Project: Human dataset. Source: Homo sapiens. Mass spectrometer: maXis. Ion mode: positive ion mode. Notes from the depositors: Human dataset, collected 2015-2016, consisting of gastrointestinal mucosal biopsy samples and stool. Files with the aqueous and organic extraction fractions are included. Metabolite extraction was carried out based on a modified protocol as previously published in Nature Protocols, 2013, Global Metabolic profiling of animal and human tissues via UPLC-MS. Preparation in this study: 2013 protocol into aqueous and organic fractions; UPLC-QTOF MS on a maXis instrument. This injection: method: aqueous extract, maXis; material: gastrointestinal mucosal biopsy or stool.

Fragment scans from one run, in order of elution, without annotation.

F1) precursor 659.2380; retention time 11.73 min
{"peaks": {"133.085": 5, "141.099": 6, "147.102": 5, "152.049": 5, "301.112": 5, "312.777": 5, "336.155": 5, "353.225": 5, "365.212": 5, "425.187": 6, "581.202": 5, "616.135": 6, "617.143": 7, "659.238": 100}}

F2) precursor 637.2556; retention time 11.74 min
{"peaks": {"147.104": 8, "163.000": 4, "239.029": 9, "336.997": 42, "337.997": 6, "393.054": 35, "394.057": 8, "469.082": 9, "525.139": 51, "526.143": 10, "581.196": 100, "582.198": 32, "583.205": 6, "637.256": 27}}

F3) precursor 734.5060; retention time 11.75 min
{"peaks": {"99.047": 2, "124.988": 2, "184.059": 100, "185.060": 6, "210.987": 2, "268.248": 2, "353.175": 2, "363.863": 2, "380.676": 2, "434.192": 2, "496.297": 3, "608.574": 2, "612.262": 2, "636.059": 2}}

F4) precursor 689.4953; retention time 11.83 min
{"peaks": {"130.066": 8, "171.117": 8, "206.088": 8, "224.137": 7, "237.110": 10, "315.171": 8, "323.007": 8, "351.217": 7, "422.238": 7, "432.755": 7, "443.042": 7, "464.021": 7, "674.291": 7, "689.496": 100}}

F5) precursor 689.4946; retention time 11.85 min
{"peaks": {"112.038": 4, "121.082": 5, "133.058": 5, "184.070": 6, "205.108": 5, "258.097": 4, "266.120": 4, "285.294": 4, "303.266": 6, "356.104": 4, "425.176": 5, "434.022": 5, "535.228": 4, "689.498": 100}}

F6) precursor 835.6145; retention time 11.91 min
{"peaks": {"110.074": 14, "159.076": 12, "159.093": 10, "181.104": 9, "184.074": 16, "200.138": 9, "217.006": 9, "227.175": 16, "242.957": 14, "261.098": 11, "298.145": 10, "328.174": 9, "531.395": 9, "835.614": 100}}

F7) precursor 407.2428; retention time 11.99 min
{"peaks": {"112.996": 46, "128.992": 12, "133.062": 14, "136.058": 11, "137.136": 12, "152.949": 15, "169.022": 100, "170.989": 11, "184.063": 21, "197.052": 12, "209.016": 12, "321.193": 16, "339.210": 15, "360.315": 13}}

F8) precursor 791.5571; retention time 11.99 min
{"peaks": {"88.012": 10, "169.108": 10, "184.068": 81, "217.075": 13, "267.097": 12, "341.294": 12, "492.130": 11, "509.197": 10, "604.538": 11, "605.534": 34, "606.536": 27, "620.296": 13, "789.548": 16, "791.562": 100}}

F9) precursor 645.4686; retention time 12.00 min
{"peaks": {"117.056": 8, "133.074": 8, "155.036": 8, "198.022": 7, "225.040": 7, "238.085": 8, "260.043": 7, "284.841": 7, "286.131": 7, "302.130": 11, "390.107": 9, "418.106": 7, "481.277": 7, "645.469": 100}}

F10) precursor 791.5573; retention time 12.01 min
{"peaks": {"129.097": 14, "130.059": 9, "136.073": 13, "184.067": 65, "185.072": 15, "226.114": 7, "242.945": 9, "309.889": 7, "447.233": 8, "459.271": 8, "507.748": 8, "603.515": 12, "789.528": 9, "791.559": 100}}

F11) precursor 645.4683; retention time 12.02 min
{"peaks": {"107.057": 5, "135.111": 6, "177.050": 5, "191.178": 6, "193.025": 6, "197.133": 7, "210.057": 6, "282.276": 7, "284.951": 5, "415.942": 5, "422.499": 5, "471.972": 5, "580.066": 5, "645.470": 100}}

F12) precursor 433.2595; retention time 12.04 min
{"peaks": {"94.987": 9, "95.081": 10, "112.997": 100, "121.099": 9, "139.012": 9, "151.009": 9, "169.022": 87, "170.026": 11, "175.002": 10, "176.005": 11, "177.003": 10, "187.005": 10, "229.040": 9, "326.941": 10}}

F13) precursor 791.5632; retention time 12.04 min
{"peaks": {"98.014": 9, "120.077": 8, "163.087": 8, "176.966": 8, "184.069": 91, "185.067": 9, "245.094": 9, "489.245": 10, "491.181": 8, "603.526": 8, "605.542": 15, "606.541": 12, "789.561": 13, "791.565": 100}}

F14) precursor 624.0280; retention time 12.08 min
{"peaks": {"311.946": 1, "331.950": 2, "351.953": 2, "393.968": 4, "413.974": 3, "415.968": 2, "455.983": 4, "475.987": 4, "477.984": 7, "540.001": 15, "541.003": 2, "558.014": 6, "622.024": 100, "624.025": 3}}

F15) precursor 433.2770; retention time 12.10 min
{"peaks": {"94.989": 13, "113.001": 62, "117.986": 8, "140.988": 7, "153.130": 7, "169.027": 100, "169.052": 10, "170.028": 7, "179.007": 7, "184.072": 7, "191.019": 7, "206.089": 7, "225.106": 7, "321.238": 7}}

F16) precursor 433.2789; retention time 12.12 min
{"peaks": {"111.086": 10, "113.002": 99, "131.065": 10, "139.020": 25, "139.107": 9, "169.029": 100, "206.098": 9, "208.064": 9, "213.042": 10, "234.086": 9, "267.149": 11, "370.752": 9, "413.174": 9, "431.259": 10}}

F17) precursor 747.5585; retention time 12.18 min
{"peaks": {"120.082": 4, "136.076": 4, "141.118": 4, "170.102": 5, "184.072": 100, "185.081": 6, "226.944": 5, "276.107": 4, "441.241": 5, "471.248": 5, "522.212": 4, "565.275": 4, "745.589": 4, "747.559": 81}}

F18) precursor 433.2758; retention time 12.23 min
{"peaks": {"108.020": 7, "109.103": 14, "113.002": 81, "128.875": 6, "129.979": 6, "165.178": 9, "169.026": 100, "170.026": 6, "199.027": 6, "211.075": 6, "214.896": 7, "257.199": 7, "321.287": 6, "431.183": 14}}

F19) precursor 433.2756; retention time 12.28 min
{"peaks": {"94.987": 16, "113.001": 100, "140.008": 9, "153.003": 9, "155.006": 8, "169.028": 85, "182.890": 10, "191.027": 8, "283.268": 9, "289.894": 9, "307.252": 10, "331.194": 10, "431.185": 23, "431.266": 15}}

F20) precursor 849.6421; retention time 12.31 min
{"peaks": {"122.963": 12, "136.080": 18, "146.985": 17, "167.085": 11, "179.125": 12, "226.089": 12, "231.154": 12, "351.317": 12, "385.139": 14, "457.268": 16, "493.253": 15, "766.375": 12, "789.769": 12, "849.640": 100}}

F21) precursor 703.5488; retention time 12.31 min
{"peaks": {"129.973": 10, "141.112": 9, "165.972": 10, "184.078": 47, "185.080": 10, "198.059": 11, "291.180": 9, "336.176": 9, "338.192": 23, "417.123": 9, "417.826": 11, "438.235": 9, "559.318": 11, "703.548": 100}}

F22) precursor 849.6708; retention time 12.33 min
{"peaks": {"120.090": 15, "140.063": 14, "184.083": 19, "186.202": 16, "259.932": 13, "311.232": 16, "372.174": 22, "381.878": 16, "395.117": 16, "395.235": 15, "421.190": 13, "661.659": 18, "665.343": 14, "849.671": 100}}

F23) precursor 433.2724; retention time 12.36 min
{"peaks": {"97.104": 10, "107.083": 10, "113.000": 78, "169.027": 100, "176.990": 11, "181.059": 10, "189.942": 12, "191.039": 11, "227.173": 11, "249.087": 10, "271.933": 11, "298.879": 11, "313.160": 10, "431.182": 23}}

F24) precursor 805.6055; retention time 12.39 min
{"peaks": {"47.942": 15, "116.893": 17, "146.981": 28, "159.090": 23, "183.117": 15, "184.076": 70, "187.090": 21, "212.115": 15, "229.128": 15, "481.188": 21, "497.291": 17, "522.962": 15, "603.538": 19, "805.606": 100}}

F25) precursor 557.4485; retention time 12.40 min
{"peaks": {"102.067": 10, "152.059": 17, "173.030": 9, "193.051": 10, "230.213": 13, "239.258": 10, "253.007": 10, "268.005": 9, "281.200": 9, "335.981": 8, "401.245": 10, "478.325": 12, "541.183": 9, "557.445": 100}}

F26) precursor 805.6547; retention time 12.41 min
{"peaks": {"104.122": 9, "122.102": 9, "136.084": 15, "146.994": 16, "151.160": 10, "155.096": 9, "169.151": 10, "175.134": 11, "184.086": 37, "281.014": 12, "380.216": 10, "481.211": 11, "625.646": 10, "805.655": 100}}

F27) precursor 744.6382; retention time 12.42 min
{"peaks": {"125.008": 11, "172.082": 5, "184.086": 100, "185.087": 16, "186.090": 11, "226.124": 5, "254.114": 5, "301.236": 5, "390.263": 5, "411.266": 6, "589.860": 5, "605.584": 6, "709.416": 5, "744.642": 11}}

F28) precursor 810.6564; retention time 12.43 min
{"peaks": {"123.071": 7, "127.835": 6, "146.994": 11, "184.085": 100, "257.216": 6, "280.151": 7, "350.251": 8, "539.793": 6, "603.581": 8, "625.568": 10, "807.647": 9, "807.690": 7, "808.640": 8, "810.668": 6}}

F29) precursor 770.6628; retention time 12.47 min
{"peaks": {"125.011": 13, "129.113": 8, "146.991": 8, "184.086": 100, "185.089": 31, "220.192": 8, "271.112": 8, "366.268": 8, "395.314": 9, "421.031": 8, "478.438": 9, "495.285": 8, "545.591": 8, "609.979": 8}}

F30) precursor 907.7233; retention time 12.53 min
{"peaks": {"132.093": 13, "136.079": 10, "142.076": 11, "240.153": 10, "282.005": 11, "303.132": 10, "306.005": 19, "395.241": 10, "473.297": 17, "532.168": 10, "587.556": 12, "708.031": 10, "753.232": 10, "907.724": 100}}

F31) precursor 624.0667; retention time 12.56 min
{"peaks": {"331.972": 2, "353.976": 2, "393.990": 4, "414.001": 2, "415.992": 3, "456.009": 4, "458.007": 1, "476.022": 4, "478.015": 6, "479.010": 2, "540.035": 15, "541.041": 3, "558.048": 5, "622.064": 100}}

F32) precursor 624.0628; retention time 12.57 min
{"peaks": {"289.954": 2, "331.968": 3, "351.972": 2, "393.986": 6, "413.995": 2, "415.990": 3, "456.008": 6, "476.014": 5, "478.011": 7, "540.031": 13, "541.033": 3, "558.042": 5, "622.060": 100, "624.065": 3}}

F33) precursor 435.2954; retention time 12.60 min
{"peaks": {"97.975": 8, "100.977": 12, "113.002": 100, "126.988": 9, "139.021": 7, "160.996": 7, "163.018": 8, "169.029": 93, "175.170": 8, "184.080": 12, "226.970": 8, "294.166": 8, "296.154": 8, "323.288": 7}}

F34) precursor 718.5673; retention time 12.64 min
{"peaks": {"135.117": 10, "184.073": 100, "252.268": 21, "253.268": 11, "264.268": 82, "265.270": 27, "282.286": 14, "506.491": 14, "518.490": 27, "519.491": 13, "536.507": 19, "537.489": 12, "538.513": 18, "718.569": 19}}

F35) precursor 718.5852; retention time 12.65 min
{"peaks": {"184.076": 72, "185.082": 9, "252.271": 18, "253.279": 10, "264.272": 100, "265.274": 30, "282.282": 12, "283.287": 7, "518.499": 13, "519.501": 15, "536.510": 8, "537.509": 9, "538.527": 8, "699.570": 10}}

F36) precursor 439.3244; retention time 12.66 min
{"peaks": {"94.993": 11, "95.974": 10, "97.105": 11, "113.002": 93, "123.119": 11, "153.018": 11, "169.028": 100, "169.059": 11, "169.106": 11, "184.894": 13, "184.988": 10, "267.109": 10, "267.298": 10, "285.310": 13}}

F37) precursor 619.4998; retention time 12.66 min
{"peaks": {"289.953": 12, "331.961": 13, "351.965": 11, "353.962": 12, "393.978": 18, "413.979": 22, "415.978": 11, "455.994": 30, "457.988": 15, "476.002": 26, "477.998": 38, "540.015": 100, "558.026": 33, "559.025": 10}}

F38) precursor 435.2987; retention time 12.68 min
{"peaks": {"94.987": 9, "110.109": 10, "113.003": 100, "119.966": 10, "135.119": 9, "137.005": 9, "139.016": 14, "149.029": 11, "169.031": 88, "170.034": 11, "184.911": 9, "191.015": 9, "214.263": 9, "313.174": 9}}

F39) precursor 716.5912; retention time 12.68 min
{"peaks": {"184.079": 48, "252.278": 25, "253.281": 9, "264.277": 100, "265.279": 19, "266.287": 8, "272.265": 9, "282.288": 10, "506.508": 13, "507.508": 8, "518.511": 25, "520.523": 8, "536.521": 18, "537.522": 8}}

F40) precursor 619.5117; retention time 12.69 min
{"peaks": {"311.951": 11, "331.961": 21, "339.260": 10, "393.984": 21, "395.973": 10, "413.993": 11, "415.989": 21, "456.000": 21, "476.010": 22, "478.006": 51, "540.022": 100, "541.030": 9, "558.036": 34, "619.508": 12}}

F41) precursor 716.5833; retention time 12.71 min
{"peaks": {"184.077": 33, "252.273": 23, "264.275": 100, "265.279": 22, "272.263": 6, "282.287": 12, "506.504": 8, "518.504": 15, "519.503": 7, "520.524": 6, "536.512": 20, "538.531": 6, "698.577": 12, "699.573": 7}}

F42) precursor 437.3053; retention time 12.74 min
{"peaks": {"94.996": 6, "109.102": 11, "113.001": 68, "125.000": 6, "149.026": 8, "167.033": 8, "169.028": 100, "170.032": 8, "174.002": 6, "199.001": 7, "242.275": 7, "257.099": 6, "301.215": 8, "327.293": 14}}

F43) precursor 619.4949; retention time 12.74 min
{"peaks": {"289.948": 14, "331.954": 17, "339.253": 12, "351.964": 15, "373.963": 13, "393.973": 22, "413.980": 22, "415.976": 27, "455.987": 35, "475.996": 26, "477.993": 58, "540.011": 100, "558.023": 30, "619.494": 13}}

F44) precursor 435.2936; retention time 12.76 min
{"peaks": {"65.017": 8, "113.003": 61, "114.010": 7, "116.993": 8, "149.028": 47, "169.028": 100, "171.035": 16, "187.046": 10, "193.205": 8, "229.059": 7, "253.032": 8, "280.946": 7, "331.193": 10, "332.039": 7}}

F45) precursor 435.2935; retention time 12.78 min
{"peaks": {"94.988": 7, "107.087": 6, "113.001": 92, "113.981": 7, "116.976": 10, "126.994": 7, "149.026": 24, "155.014": 6, "169.028": 100, "170.034": 6, "181.000": 6, "184.898": 7, "190.128": 6, "201.027": 8}}

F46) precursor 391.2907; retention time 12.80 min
{"peaks": {"131.975": 8, "133.999": 9, "149.027": 100, "149.058": 22, "150.026": 10, "167.073": 10, "184.899": 9, "188.138": 10, "221.904": 9, "264.288": 10, "268.802": 8, "298.993": 10, "371.128": 9, "389.257": 12}}

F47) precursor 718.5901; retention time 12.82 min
{"peaks": {"184.077": 100, "185.080": 16, "252.272": 19, "264.271": 52, "266.292": 13, "272.261": 15, "273.274": 13, "284.299": 15, "518.499": 18, "536.515": 13, "538.528": 56, "539.532": 46, "556.533": 28, "557.540": 13}}

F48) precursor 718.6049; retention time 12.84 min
{"peaks": {"184.080": 100, "185.082": 9, "252.278": 12, "264.280": 23, "265.283": 8, "266.294": 15, "272.271": 18, "273.279": 8, "284.304": 23, "520.525": 10, "538.539": 54, "539.538": 19, "556.548": 20, "557.558": 13}}

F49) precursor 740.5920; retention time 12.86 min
{"peaks": {"123.087": 10, "136.938": 10, "137.909": 11, "184.079": 100, "184.898": 10, "185.084": 10, "221.153": 9, "262.273": 13, "339.728": 9, "488.470": 10, "494.924": 10, "681.508": 13, "738.571": 21, "740.593": 82}}

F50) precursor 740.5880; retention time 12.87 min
{"peaks": {"123.124": 14, "131.923": 14, "151.153": 13, "164.929": 12, "184.079": 100, "185.082": 20, "247.073": 11, "287.001": 12, "334.840": 14, "470.244": 14, "737.601": 16, "738.564": 20, "738.615": 15, "740.591": 60}}

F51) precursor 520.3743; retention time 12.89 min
{"peaks": {"249.078": 18, "251.053": 17, "252.057": 18, "305.141": 41, "306.143": 18, "306.692": 16, "307.119": 40, "351.271": 23, "361.202": 100, "362.205": 26, "363.183": 44, "364.179": 16, "417.268": 58, "419.243": 30}}

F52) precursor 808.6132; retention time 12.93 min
{"peaks": {"146.986": 30, "184.080": 100, "292.132": 15, "320.778": 14, "336.179": 13, "570.178": 13, "603.555": 14, "618.935": 14, "625.536": 31, "627.541": 15, "749.531": 17, "750.521": 18, "805.180": 14, "808.612": 17}}

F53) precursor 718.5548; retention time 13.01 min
{"peaks": {"107.084": 5, "184.068": 100, "185.071": 5, "186.070": 6, "264.261": 13, "272.249": 7, "282.903": 4, "285.297": 5, "285.809": 5, "333.202": 4, "334.197": 4, "538.508": 10, "556.512": 5, "718.546": 4}}

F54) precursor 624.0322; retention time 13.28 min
{"peaks": {"289.940": 2, "331.951": 2, "351.957": 2, "393.964": 3, "413.971": 3, "415.969": 5, "455.983": 3, "475.990": 4, "477.984": 7, "540.002": 19, "540.997": 4, "558.013": 4, "622.025": 100, "624.031": 2}}

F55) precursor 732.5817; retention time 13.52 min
{"peaks": {"122.089": 6, "123.119": 6, "182.067": 6, "184.080": 100, "185.085": 9, "189.113": 6, "217.145": 6, "313.288": 6, "339.302": 19, "339.941": 7, "549.517": 6, "550.561": 8, "563.218": 7, "732.577": 11}}

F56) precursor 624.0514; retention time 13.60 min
{"peaks": {"331.963": 4, "351.972": 2, "352.961": 2, "393.981": 6, "413.992": 3, "415.987": 3, "455.998": 4, "476.010": 5, "478.004": 7, "540.023": 18, "541.022": 3, "558.035": 9, "622.049": 100, "624.055": 4}}

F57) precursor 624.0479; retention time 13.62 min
{"peaks": {"289.951": 2, "331.964": 2, "354.952": 2, "393.978": 6, "413.992": 3, "415.987": 3, "455.999": 5, "476.008": 4, "478.002": 6, "540.022": 15, "541.024": 3, "558.035": 8, "622.047": 100, "624.052": 3}}

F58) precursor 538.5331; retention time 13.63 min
{"peaks": {"121.103": 2, "252.274": 17, "253.284": 6, "256.270": 4, "257.277": 2, "264.276": 100, "265.279": 24, "266.281": 4, "282.286": 23, "283.287": 6, "502.509": 2, "520.528": 2, "521.520": 3, "535.330": 2}}

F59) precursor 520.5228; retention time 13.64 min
{"peaks": {"127.157": 10, "169.027": 10, "190.909": 18, "250.258": 26, "252.275": 18, "264.275": 100, "264.317": 14, "265.274": 30, "282.289": 15, "307.114": 17, "363.182": 27, "364.180": 14, "419.250": 10, "520.520": 11}}

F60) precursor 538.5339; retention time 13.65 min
{"peaks": {"121.102": 2, "180.222": 2, "236.238": 2, "252.273": 18, "253.279": 3, "262.264": 3, "264.275": 100, "265.279": 22, "266.281": 5, "282.286": 21, "283.286": 5, "520.526": 5, "536.347": 3, "536.632": 2}}

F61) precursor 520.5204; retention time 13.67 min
{"peaks": {"113.000": 17, "250.258": 22, "252.277": 20, "253.277": 11, "256.281": 10, "264.275": 100, "264.316": 12, "265.277": 20, "282.290": 16, "307.124": 18, "308.119": 14, "352.263": 12, "363.187": 23, "419.254": 13}}

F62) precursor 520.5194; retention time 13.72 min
{"peaks": {"236.237": 3, "252.274": 15, "253.281": 5, "259.722": 4, "264.273": 100, "265.275": 21, "282.285": 27, "283.289": 3, "307.114": 7, "363.180": 5, "419.238": 4, "502.511": 3, "517.371": 3, "520.517": 3}}

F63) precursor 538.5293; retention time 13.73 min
{"peaks": {"135.119": 1, "236.242": 1, "252.273": 15, "253.277": 4, "256.266": 3, "264.274": 100, "265.277": 24, "266.282": 2, "282.284": 19, "283.289": 3, "284.298": 2, "502.513": 2, "520.521": 4, "521.526": 1}}

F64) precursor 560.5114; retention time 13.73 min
{"peaks": {"101.077": 10, "140.072": 8, "151.150": 9, "162.903": 8, "184.888": 16, "185.893": 7, "201.171": 7, "264.262": 8, "329.177": 7, "354.986": 7, "496.256": 8, "518.052": 7, "549.019": 9, "560.513": 100}}

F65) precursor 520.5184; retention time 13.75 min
{"peaks": {"251.054": 4, "252.275": 21, "253.277": 4, "261.313": 3, "264.273": 100, "265.274": 25, "266.275": 5, "282.282": 22, "283.289": 7, "308.117": 3, "363.178": 6, "364.182": 4, "475.313": 3, "517.386": 4}}

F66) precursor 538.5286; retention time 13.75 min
{"peaks": {"252.273": 11, "253.277": 3, "256.269": 3, "264.274": 100, "265.277": 17, "266.281": 2, "282.284": 14, "283.286": 4, "284.294": 1, "502.504": 1, "520.517": 3, "521.526": 1, "522.534": 1}}

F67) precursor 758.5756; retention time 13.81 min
{"peaks": {"107.964": 8, "124.998": 16, "133.093": 12, "184.075": 100, "185.072": 15, "193.088": 8, "284.813": 15, "488.775": 16, "492.345": 8, "756.476": 9, "756.566": 9, "756.634": 11, "757.034": 13, "758.580": 23}}

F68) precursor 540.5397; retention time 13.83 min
{"peaks": {"252.271": 14, "253.276": 3, "256.266": 9, "257.269": 3, "264.271": 100, "265.273": 32, "266.285": 11, "282.280": 18, "283.284": 5, "284.297": 13, "285.298": 6, "520.513": 3, "522.528": 20, "523.528": 5}}

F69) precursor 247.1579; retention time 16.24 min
{"peaks": {"107.056": 15, "108.059": 2, "124.083": 100, "125.084": 9, "148.081": 52, "149.082": 4, "150.083": 1, "165.107": 17, "189.105": 5, "190.086": 1}}

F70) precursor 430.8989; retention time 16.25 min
{"peaks": {"90.974": 12, "124.932": 5, "134.976": 6, "137.002": 5, "158.957": 100, "159.958": 19, "176.079": 6, "178.977": 6, "181.001": 5, "182.886": 6, "226.943": 48, "293.124": 5, "294.932": 7, "321.293": 6}}

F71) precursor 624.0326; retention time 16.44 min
{"peaks": {"331.954": 2, "351.959": 1, "393.969": 3, "413.976": 3, "415.973": 3, "455.987": 4, "457.981": 2, "475.997": 5, "477.990": 6, "540.005": 15, "541.004": 3, "558.015": 5, "622.029": 100, "624.032": 3}}

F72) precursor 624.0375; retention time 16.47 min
{"peaks": {"331.952": 3, "351.961": 2, "393.969": 4, "413.975": 2, "415.971": 2, "455.987": 4, "457.983": 2, "475.993": 4, "477.987": 5, "540.007": 14, "541.007": 3, "558.016": 6, "622.030": 100, "624.029": 3}}

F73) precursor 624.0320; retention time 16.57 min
{"peaks": {"289.944": 2, "331.953": 2, "351.961": 2, "393.969": 4, "413.976": 4, "415.971": 2, "455.988": 4, "475.992": 4, "477.987": 6, "540.005": 15, "541.007": 2, "558.015": 5, "622.029": 100, "624.030": 3}}

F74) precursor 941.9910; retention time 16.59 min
{"peaks": {"102.055": 26, "110.073": 20, "120.080": 100, "129.102": 87, "136.076": 21, "173.129": 31, "187.070": 40, "201.125": 26, "241.079": 22, "243.128": 20, "259.106": 24, "356.142": 20, "773.489": 34, "823.513": 31}}

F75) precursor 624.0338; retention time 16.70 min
{"peaks": {"331.952": 3, "351.960": 2, "391.973": 2, "393.968": 5, "413.975": 3, "415.971": 3, "455.986": 4, "475.990": 4, "477.987": 6, "540.005": 19, "541.007": 3, "558.014": 6, "622.029": 100, "624.032": 3}}

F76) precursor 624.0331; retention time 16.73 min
{"peaks": {"331.952": 2, "351.959": 1, "393.968": 4, "413.974": 3, "415.971": 2, "455.986": 4, "457.984": 1, "475.993": 4, "477.989": 7, "540.005": 16, "541.006": 3, "558.014": 5, "622.028": 100, "624.033": 3}}

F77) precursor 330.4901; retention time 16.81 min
{"peaks": {"157.895": 21, "172.861": 100, "190.872": 95, "200.868": 85, "201.867": 19, "202.872": 41, "204.871": 21, "208.881": 45, "218.864": 23, "226.890": 17, "236.877": 20, "246.861": 36, "254.885": 18, "264.876": 23}}
